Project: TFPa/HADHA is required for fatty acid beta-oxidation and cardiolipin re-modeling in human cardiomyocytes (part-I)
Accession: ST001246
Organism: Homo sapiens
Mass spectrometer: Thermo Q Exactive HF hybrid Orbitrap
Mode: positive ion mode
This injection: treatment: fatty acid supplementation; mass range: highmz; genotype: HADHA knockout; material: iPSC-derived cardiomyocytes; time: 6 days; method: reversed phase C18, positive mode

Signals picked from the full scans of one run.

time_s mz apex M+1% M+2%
529 1478.9170 1.7e5 - -
529 1519.3838 1.5e5 - -
529 1469.4316 1.5e5 - -
529 1494.0162 1.4e5 - -
529 1498.9725 1.3e5 - -
529 1484.8992 1.1e5 - -
529 1608.8259 1.0e5 94 -
529 1486.9006 6.5e4 - -
529 1488.4115 5.9e4 - -
529 1603.8649 5.8e4 - -
529 1566.9356 5.2e4 - -
529 1579.3485 4.6e4 - -
529 1616.3663 4.4e4 - -
529 1635.8311 4.4e4 - -
529 1602.3598 3.8e4 - -
529 1550.3744 7.5e4 - -
529 1476.8983 6.8e4 160 -
529 1483.8915 1.2e5 - -
529 1578.3433 6.8e4 - -
529 1467.4206 5.7e4 - -
529 1611.8494 5.1e4 81 -
529 1630.8353 4.6e4 - -
529 1506.8729 4.5e4 - -
529 1723.7379 4.3e4 - -
530 1547.8683 3.3e5 104 -
530 1479.4201 3.1e5 61 -
530 1468.4282 2.8e5 - -
530 1490.4123 2.8e5 - -
530 1550.8745 1.7e5 62 38
530 1606.8303 1.3e5 108 -
530 1520.3892 1.2e5 - -
530 1548.3718 8.0e4 124 -
530 1666.7814 6.9e4 - -
530 1485.9012 6.7e4 - -
530 1476.4115 5.8e4 - -
530 1425.0645 4.9e4 - -
530 1586.3790 4.4e4 145 -
530 1564.8460 4.2e4 69 -
530 1619.8521 3.9e4 98 -
530 1658.8393 3.6e4 - -
